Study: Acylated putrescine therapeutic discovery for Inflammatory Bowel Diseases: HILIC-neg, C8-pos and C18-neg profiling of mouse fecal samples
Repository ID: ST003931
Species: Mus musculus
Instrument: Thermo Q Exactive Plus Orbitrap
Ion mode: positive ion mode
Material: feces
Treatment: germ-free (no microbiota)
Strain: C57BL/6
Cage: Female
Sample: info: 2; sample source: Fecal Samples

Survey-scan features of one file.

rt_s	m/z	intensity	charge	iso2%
316	429.373	2.2e6	-	-
318	709.558	2.4e7	1	10
318	712.589	1.7e7	1	11
318	711.592	4.2e6	-	-
318	716.548	2.3e6	-	-
319	414.321	2.0e6	1	-
320	374.326	8.4e7	1	3
320	738.604	2.0e7	1	12
320	283.263	8.8e6	1	-
320	737.608	4.5e6	-	-
320	357.299	6.5e8	1	3
320	339.289	2.3e8	1	3
320	265.252	9.6e7	1	-
320	735.574	2.1e7	1	11
320	247.242	1.6e7	1	3
320	388.341	8.4e6	1	3
320	540.447	2.1e6	1	-
320	496.420	2.0e6	1	-
320	346.274	7.8e6	1	5
321	414.338	2.5e6	1	-
322	400.322	5.7e6	1	-
322	464.313	4.7e6	1	-
322	379.281	2.1e8	1	3
322	743.560	2.9e7	1	12
322	717.544	9.3e6	1	10
322	395.256	3.4e6	-	-
322	779.631	3.4e6	1	18
322	322.274	9.0e6	1	-
322	742.563	7.2e6	-	-
323	419.293	2.5e6	1	-
323	599.434	7.4e6	1	9
323	319.194	3.3e6	-	-
323	404.281	2.0e6	-	-
324	298.274	1.6e7	1	2
324	405.278	6.9e6	1	4
324	327.229	3.1e6	1	-
324	325.211	5.9e6	1	-
324	605.452	2.2e6	1	-
325	303.229	6.8e6	-	-
325	621.416	3.3e6	-	-
325	421.306	2.0e6	1	-
326	363.253	7.5e7	1	3
326	546.353	1.3e7	1	-
326	247.133	2.2e6	1	-
326	524.371	7.9e7	1	6
327	482.324	1.1e7	1	5
328	394.295	2.0e6	1	4
329	385.234	4.9e6	1	4
331	408.308	1.3e7	1	4
331	417.369	3.9e6	1	4
333	367.282	1.1e7	1	3
333	236.071	6.8e6	1	-
333	327.289	2.0e6	1	-
334	345.300	4.9e6	1	3
334	362.326	2.1e6	1	-
334	739.500	2.6e6	1	14
335	550.387	2.9e6	1	-
337	551.435	7.6e6	1	6
337	573.416	2.1e6	1	-
337	301.211	3.8e6	1	-
337	329.245	3.0e6	1	-
337	295.194	2.6e6	1	-
337	363.182	2.1e6	-	-
337	371.315	2.1e6	1	-
338	393.297	1.9e6	1	-
338	324.289	3.3e6	1	-
339	444.379	3.9e6	1	4
339	377.268	8.0e6	-	-
340	228.196	2.1e7	1	1
340	244.190	6.6e6	1	-
340	242.211	5.9e6	1	-
340	226.180	3.5e6	1	4
340	378.271	2.1e6	-	-
340	408.308	8.8e6	1	4
340	337.271	4.4e6	1	2
340	417.368	3.5e6	1	4
340	348.289	2.2e6	1	-
341	306.276	9.8e6	1	2
342	284.295	6.3e7	1	2
342	567.582	2.1e6	1	8
342	497.377	2.0e6	1	5
342	338.341	2.0e6	1	-
347	327.227	8.5e6	1	2
347	625.447	3.0e6	1	-
347	305.245	2.4e6	1	-
347	603.466	7.0e6	1	9
348	321.210	2.9e6	1	-
348	975.777	2.1e6	1	22
348	466.329	9.1e6	1	-
348	407.293	5.8e6	1	3
348	421.309	2.7e6	1	-
349	747.591	2.4e7	1	12
349	746.594	4.9e6	-	-
349	783.662	4.1e6	1	15
350	402.338	1.1e7	1	4
351	442.352	1.2e7	1	5
351	447.308	3.3e6	1	-
351	310.310	1.3e7	1	-
351	285.278	1.1e7	1	-
351	299.294	3.5e6	1	-
351	359.315	9.4e8	1	3
351	376.342	4.4e8	1	3
351	341.305	3.5e8	1	3
351	267.268	3.2e7	1	2
351	249.257	5.3e6	-	-
351	769.572	3.5e6	-	-
351	391.360	3.4e6	-	-
352	381.297	2.3e8	1	3
352	739.605	9.7e7	1	10
352	742.636	3.1e7	1	12
352	741.640	6.7e6	-	-
352	397.271	5.5e6	1	-
352	443.268	1.9e6	-	-
353	350.305	2.1e6	1	-
353	390.357	1.2e7	-	-
353	416.353	3.9e6	-	-
353	401.342	2.7e6	-	-
358	460.415	4.9e6	-	-
358	594.379	2.4e6	1	-
363	391.284	2.1e7	1	4
363	413.266	7.4e6	1	4
363	422.326	2.1e6	1	4
364	336.326	7.7e6	1	3
364	358.308	3.1e6	-	-
367	369.351	7.4e6	1	4
368	371.315	2.4e6	1	3
372	463.318	2.1e6	1	5
375	236.071	8.1e6	-	-
375	449.323	5.0e6	1	5
376	444.368	7.4e6	1	4
377	353.266	2.2e6	1	3
377	309.278	5.5e6	1	3
377	326.305	5.2e6	1	2
377	329.242	2.3e6	1	-
378	427.357	5.0e6	1	3
378	449.339	2.7e6	1	3
380	365.302	3.8e6	1	-
381	345.336	3.5e6	1	-
381	367.318	9.4e6	1	3
382	312.326	5.0e6	1	2
385	475.339	2.0e6	1	5
386	597.412	8.1e6	1	-
387	592.457	3.2e6	-	-
387	395.367	2.0e6	1	-
387	429.372	8.5e6	-	-
387	451.354	2.4e6	-	-
388	430.376	2.8e6	1	-
389	551.424	3.8e6	1	-
389	376.297	2.7e6	1	7
390	675.676	6.6e7	1	12
390	360.323	6.2e7	1	3
390	701.618	1.1e7	1	13
390	321.315	4.1e6	1	-
390	338.341	4.5e8	1	3
390	369.383	2.2e7	1	4
390	697.657	1.7e7	1	12
392	431.388	2.0e6	1	-
392	369.336	2.0e6	-	-
392	404.373	5.0e6	1	4
392	681.650	2.0e6	1	-
393	746.662	2.3e6	-	-
393	622.444	5.4e7	1	8
393	409.328	1.1e7	1	2
393	488.446	9.1e6	1	6
393	387.346	6.7e6	1	4
393	644.426	2.6e6	1	11
394	419.315	1.3e7	1	4
394	580.457	7.7e6	1	-
394	383.367	5.5e6	1	5
394	586.415	5.2e6	1	-
395	585.412	1.3e7	-	-
397	441.297	4.0e6	1	5
397	592.457	2.3e6	-	-
398	597.412	5.9e6	1	-
403	512.504	3.4e6	1	7
406	587.428	2.2e6	1	7
409	397.383	1.3e7	-	-
409	568.427	2.2e6	-	-
409	398.386	4.2e6	1	-
410	594.473	1.7e7	1	-
411	599.427	2.8e7	1	9
411	433.331	4.6e6	1	5
414	551.425	3.1e6	1	11
421	601.444	9.5e6	1	9
421	596.489	3.3e6	1	9
422	479.386	2.2e6	1	6
422	395.350	6.6e6	1	2
422	439.393	2.8e6	-	-
422	373.368	2.2e6	1	-
423	340.357	1.1e7	1	3
424	362.339	2.0e6	1	-
427	516.478	2.4e6	1	8
429	388.355	2.4e6	1	4
429	366.373	7.7e6	1	3
431	385.347	7.8e6	1	4
432	437.360	2.7e6	1	3
434	585.109	1.9e6	1	-
435	540.535	2.3e6	-	-
436	429.373	6.4e6	1	5
436	469.365	3.8e6	1	6
